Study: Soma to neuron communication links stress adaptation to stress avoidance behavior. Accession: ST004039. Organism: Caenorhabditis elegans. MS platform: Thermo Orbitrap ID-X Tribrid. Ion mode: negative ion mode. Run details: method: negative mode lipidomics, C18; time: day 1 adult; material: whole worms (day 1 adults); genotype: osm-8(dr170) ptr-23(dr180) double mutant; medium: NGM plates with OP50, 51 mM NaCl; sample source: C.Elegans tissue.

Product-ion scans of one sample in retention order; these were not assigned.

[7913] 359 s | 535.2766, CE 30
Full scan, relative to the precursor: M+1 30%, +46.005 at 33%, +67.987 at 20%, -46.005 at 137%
59.0137(100)|99.0452(61)|389.8486(58)|177.1118(53)

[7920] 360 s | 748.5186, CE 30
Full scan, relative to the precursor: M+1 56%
748.5190(100)|480.2791(1)

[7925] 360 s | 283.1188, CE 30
283.2643(100)|283.1993(1)|283.3466(1)|282.2519(1)

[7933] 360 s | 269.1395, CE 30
72.9935(100)

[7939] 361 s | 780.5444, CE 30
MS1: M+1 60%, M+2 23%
780.5473(100)|238.4280(5)|228.2102(5)

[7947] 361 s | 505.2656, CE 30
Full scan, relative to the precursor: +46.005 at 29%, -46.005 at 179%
61.9883(100)|85.4994(5)

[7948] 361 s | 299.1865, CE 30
299.1885(100)|217.0037(73)|87.0089(66)|59.0142(65)

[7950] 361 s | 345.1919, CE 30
59.0137(100)|113.0610(25)|87.0088(21)|134.9586(15)

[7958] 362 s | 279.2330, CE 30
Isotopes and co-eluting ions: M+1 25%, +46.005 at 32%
279.2331(100)|86.5127(10)

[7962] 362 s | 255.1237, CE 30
255.1245(100)|87.0088(53)

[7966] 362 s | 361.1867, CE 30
59.0137(100)|301.1656(22)|322.7078(16)|185.1520(15)

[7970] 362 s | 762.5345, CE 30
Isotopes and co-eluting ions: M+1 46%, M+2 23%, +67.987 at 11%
762.5352(100)|88.0670(1)|732.1107(1)|391.7792(1)

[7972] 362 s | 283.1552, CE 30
283.2644(100)|283.3468(1)

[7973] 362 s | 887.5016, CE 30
359.1540(100)|427.2165(60)|443.2476(37)|428.2187(10)|360.1568(9)|319.2290(8)|159.0857(6)|295.2660(5)|444.2499(5)|267.2340(4)

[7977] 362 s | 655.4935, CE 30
655.4979(100)|637.2037(15)|123.0812(13)|610.8711(13)|166.0875(12)|124.1404(11)|169.2177(10)

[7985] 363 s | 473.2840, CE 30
473.2825(100)|59.0140(30)|87.0089(9)|241.8693(7)|77.9194(7)

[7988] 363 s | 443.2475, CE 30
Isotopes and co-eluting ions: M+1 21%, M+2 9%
359.1536(100)|427.2164(56)|443.2476(6)

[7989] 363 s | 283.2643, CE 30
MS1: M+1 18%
283.2644(100)|283.3469(1)|283.1990(1)|283.1843(1)

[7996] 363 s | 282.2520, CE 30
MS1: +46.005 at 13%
282.2522(100)|83.0502(9)|61.9800(6)|78.9390(5)

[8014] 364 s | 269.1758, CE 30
269.1780(100)|159.7668(52)|74.2994(49)|50.3738(43)

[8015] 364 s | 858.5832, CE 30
275.2016(100)|301.2174(80)|784.4930(20)|257.2273(16)|168.0432(8)|224.0697(6)|500.2792(6)|302.2211(6)|276.2054(6)|231.2118(5)|526.2927(5)|295.2277(5)

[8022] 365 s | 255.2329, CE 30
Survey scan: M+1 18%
255.2327(100)|87.0087(1)

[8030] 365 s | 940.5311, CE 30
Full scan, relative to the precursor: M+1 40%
141.0168(100)|901.1554(5)|301.2219(5)|244.0241(5)|595.4684(4)

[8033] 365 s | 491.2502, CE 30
59.0139(100)|430.9577(92)|399.6949(90)|62.0569(86)|124.0906(83)|241.0621(82)|259.1384(77)|342.3454(76)|61.0718(71)

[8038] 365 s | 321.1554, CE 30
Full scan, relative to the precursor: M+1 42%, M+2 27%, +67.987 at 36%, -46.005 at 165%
59.0139(100)|188.8196(46)|203.0607(44)|57.0347(43)|107.8956(38)

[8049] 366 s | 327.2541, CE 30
59.0139(100)|113.0605(86)|309.2424(63)|51.0140(48)

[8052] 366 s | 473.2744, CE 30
59.0139(100)|143.0725(24)|96.1352(22)|253.1649(22)|68.0924(22)|185.9580(20)

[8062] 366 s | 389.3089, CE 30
59.0138(100)|151.5129(5)|369.2798(5)|83.4297(5)|270.2034(5)|226.5590(5)

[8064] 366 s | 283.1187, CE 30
283.2643(100)|283.3465(1)|283.1989(1)|283.3293(1)|282.2516(1)

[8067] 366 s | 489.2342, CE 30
359.1541(100)|59.0138(93)|427.2162(59)|87.0086(29)|244.0824(27)|299.8642(25)

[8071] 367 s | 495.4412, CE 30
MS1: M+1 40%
495.4450(100)|408.9271(15)|57.0345(12)|83.0050(11)

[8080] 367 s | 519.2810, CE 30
59.0139(100)|75.0087(82)|97.0657(48)|223.9275(40)|350.2332(38)|197.1550(33)|211.7912(33)|441.7542(32)|349.1280(31)

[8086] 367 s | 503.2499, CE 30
359.1544(100)|427.2184(63)|59.0139(54)|113.0616(24)|116.9692(22)|443.2509(22)|494.9043(21)|97.0665(20)|409.2547(19)|500.3683(18)

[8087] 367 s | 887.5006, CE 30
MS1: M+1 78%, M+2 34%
141.0167(100)|300.7127(99)|117.9665(95)|148.8173(77)

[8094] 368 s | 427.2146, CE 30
427.2162(100)|75.0086(25)|351.3288(16)|59.0139(8)|161.0137(3)

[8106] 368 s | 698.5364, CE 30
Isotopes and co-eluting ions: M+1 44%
698.5363(100)|74.0247(17)|95.5726(5)

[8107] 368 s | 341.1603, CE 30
341.2324(100)|1890.5524(35)|1069.1173(32)

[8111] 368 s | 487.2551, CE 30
59.0139(100)|102.9479(33)|147.9389(32)|97.0662(31)|134.0124(28)|244.0426(27)

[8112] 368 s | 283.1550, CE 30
283.2643(100)|283.3466(1)|283.1989(1)|283.1837(1)

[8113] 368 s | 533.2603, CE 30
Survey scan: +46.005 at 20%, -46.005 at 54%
361.1335(100)|59.0138(85)|89.0244(84)|321.2197(49)|217.0144(45)

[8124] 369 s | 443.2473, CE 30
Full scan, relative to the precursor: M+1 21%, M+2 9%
359.1535(100)|427.2163(57)|443.2476(6)

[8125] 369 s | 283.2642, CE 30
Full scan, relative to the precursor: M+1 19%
283.2643(100)|283.3467(1)|283.1989(1)

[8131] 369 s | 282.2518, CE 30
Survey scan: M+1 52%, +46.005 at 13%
282.2524(100)|99.0456(11)|83.0504(8)|117.1481(8)|251.1161(7)

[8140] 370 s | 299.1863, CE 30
299.1883(100)|217.0030(58)|59.0139(41)|87.0087(40)|104.0815(29)|259.2164(26)|50.9219(24)

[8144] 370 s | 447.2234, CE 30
363.1512(100)|431.2115(74)|283.2641(72)|365.2685(49)|59.0139(48)|141.0175(39)|362.1564(25)|155.8524(17)

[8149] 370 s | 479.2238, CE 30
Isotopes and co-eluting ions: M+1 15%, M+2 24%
61.9883(100)|59.0137(96)|433.9385(76)|233.1270(59)

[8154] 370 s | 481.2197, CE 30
59.0139(100)|475.1384(68)|51.8965(57)

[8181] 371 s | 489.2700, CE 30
59.0139(100)|87.0086(63)|245.1688(36)|79.9404(34)

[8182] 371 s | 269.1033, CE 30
143.0712(100)|88.0243(91)|113.0613(83)|98.0954(74)

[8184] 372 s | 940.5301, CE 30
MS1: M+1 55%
141.0171(100)|122.6868(94)|395.6800(84)

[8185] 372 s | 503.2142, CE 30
503.2137(100)|59.0139(22)|359.1575(12)|77.9369(10)|432.7987(9)|59.9766(8)

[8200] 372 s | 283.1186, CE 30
283.2643(100)|283.3468(1)|283.1824(1)|283.1985(1)|283.3290(1)

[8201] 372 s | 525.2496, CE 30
61.9885(100)|283.2657(72)|359.1519(58)

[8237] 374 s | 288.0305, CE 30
59.0138(100)|227.9736(16)|203.9726(11)|185.9641(7)|228.9800(4)

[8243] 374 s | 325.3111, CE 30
325.3135(100)|325.2367(28)|325.1261(21)|325.1650(15)|549.6958(12)|416.9160(10)

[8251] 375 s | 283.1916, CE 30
283.2643(100)|283.3464(1)|283.1822(1)|283.1986(1)

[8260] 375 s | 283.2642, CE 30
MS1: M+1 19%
283.2643(100)|283.3464(1)|283.1816(1)|283.3298(1)|283.1985(1)

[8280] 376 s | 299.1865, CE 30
299.1897(100)|59.0138(70)|87.0091(34)|113.0614(23)|217.0036(23)|125.0608(22)

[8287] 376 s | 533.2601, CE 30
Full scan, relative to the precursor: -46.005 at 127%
59.0138(100)|97.0658(75)|61.9883(69)|99.0458(60)|275.9200(55)|197.1798(52)|141.1691(46)|243.2335(44)|57.9437(42)

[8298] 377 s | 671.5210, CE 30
283.2642(100)|365.2683(44)|589.5195(34)|439.1821(6)|284.2681(5)|385.9584(5)|269.7962(5)|271.1012(5)|443.9930(4)
